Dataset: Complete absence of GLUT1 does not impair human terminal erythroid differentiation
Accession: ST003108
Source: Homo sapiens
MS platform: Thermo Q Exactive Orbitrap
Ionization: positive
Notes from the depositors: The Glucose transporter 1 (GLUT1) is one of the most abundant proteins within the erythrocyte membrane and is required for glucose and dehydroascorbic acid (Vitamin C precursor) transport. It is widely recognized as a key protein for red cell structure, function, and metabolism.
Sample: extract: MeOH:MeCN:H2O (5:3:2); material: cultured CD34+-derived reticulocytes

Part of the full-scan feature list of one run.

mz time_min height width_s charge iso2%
93.5037 3.77 3.0e5 5 - -
382.2710 3.77 2.4e5 5 - -
162.9934 3.77 2.3e5 3 - -
239.1056 3.77 2.1e5 4 - -
74.5313 3.77 2.0e5 4 - -
291.8835 3.77 1.6e5 8 - -
133.0331 3.77 1.4e5 3 - -
102.9547 3.77 1.1e5 5 - -
120.9688 3.77 1.0e5 6 - -
131.0216 3.77 9.0e4 8 - -
184.0015 3.77 8.9e4 9 - -
327.9180 3.77 8.5e4 2 - -
271.8938 3.77 8.4e4 17 - -
128.9575 3.77 8.4e4 3 - -
130.9604 3.77 8.3e4 3 - -
168.9865 3.77 7.9e4 3 - -
274.9020 3.77 7.8e4 4 - -
171.9837 3.77 7.2e4 3 - -
297.9182 3.77 7.1e4 1 - -
83.9974 3.78 3.1e5 6 - -
112.5167 3.78 2.7e5 4 - -
79.9974 3.78 2.6e5 7 - -
90.0049 3.78 2.0e5 1 - -
118.0283 3.78 1.9e5 3 - -
135.9254 3.78 1.9e5 6 - -
84.9603 3.78 1.7e5 5 - -
84.9951 3.78 1.5e5 3 - -
248.8623 3.78 1.3e5 5 - -
101.0105 3.78 1.3e5 5 - -
147.9518 3.78 1.1e5 5 - -
114.9565 3.78 1.1e5 9 - -
190.9780 3.78 1.0e5 4 - -
378.2395 3.78 9.7e4 7 - -
183.9617 3.78 9.6e4 4 - -
198.0169 3.78 9.4e4 5 - -
180.0064 3.78 8.4e4 4 - -
74.9383 3.78 8.2e4 19 - -
184.0730 3.78 8.0e4 6 - -
308.0904 3.78 6.7e4 2 - -
101.5091 3.79 3.2e5 6 - -
82.0229 3.79 2.1e5 4 - -
147.9933 3.79 1.3e5 4 - -
104.0307 3.79 1.3e5 3 - -
230.8896 3.79 1.2e5 6 - -
96.0114 3.79 9.9e4 4 - -
171.9592 3.79 9.1e4 9 - -
196.9932 3.79 8.7e4 4 - -
133.9929 3.79 8.6e4 5 - -
71.9910 3.79 7.4e4 6 - -
83.9304 3.79 6.6e4 6 - -
141.9990 3.79 6.4e4 2 - -
479.3321 3.79 5.8e4 2 - -
141.9514 3.79 2.2e5 5 - -
217.9792 3.79 1.7e5 4 - -
191.0141 3.79 1.3e5 3 - -
108.5232 3.79 1.1e5 4 - -
172.9905 3.79 1.0e5 4 - -
131.0233 3.79 9.0e4 2 - -
260.6256 3.79 8.1e4 2 - -
187.9808 3.79 8.0e4 6 - -
221.9936 3.79 7.8e4 6 - -
102.5328 3.79 7.7e4 3 - -
83.5365 3.79 7.7e4 6 - -
178.9491 3.80 2.2e5 6 - -
178.0060 3.80 1.9e5 4 - -
151.9796 3.80 1.3e5 18 - -
164.9908 3.80 1.2e5 5 - -
97.9328 3.80 9.0e4 6 - -
97.9918 3.80 8.3e4 3 - -
127.9754 3.80 7.5e4 8 - -
121.9568 3.80 7.0e4 3 - -
181.9774 3.80 6.7e4 2 - -
318.6569 3.80 6.6e4 1 - -
407.7550 3.80 3.1e5 5 2 -
150.9956 3.80 3.0e5 18 - -
150.9879 3.80 2.5e5 4 - -
100.0116 3.80 2.4e5 8 - -
116.9622 3.80 2.1e5 19 - -
160.9834 3.80 2.0e5 6 - -
157.9883 3.80 1.8e5 5 - -
298.1433 3.80 1.8e5 2 - -
166.4863 3.80 1.4e5 4 - -
101.0120 3.80 1.4e5 6 - -
267.6463 3.80 1.4e5 2 - -
203.0214 3.80 1.4e5 5 - -
144.9567 3.80 1.4e5 6 - -
135.9273 3.80 1.3e5 4 - -
179.9851 3.80 1.3e5 13 - -
166.9541 3.80 1.3e5 4 - -
322.8824 3.80 1.1e5 4 - -
138.9569 3.80 9.8e4 6 - -
137.9227 3.80 9.6e4 7 - -
281.8555 3.80 9.6e4 3 - -
155.9668 3.80 9.1e4 5 - -
420.7627 3.80 8.9e4 4 - -
264.2681 3.80 8.8e4 3 - -
341.9232 3.80 8.6e4 8 - -
92.0039 3.80 8.2e4 6 - -
524.3702 3.80 7.4e4 5 - -
164.9874 3.80 7.1e4 5 - -
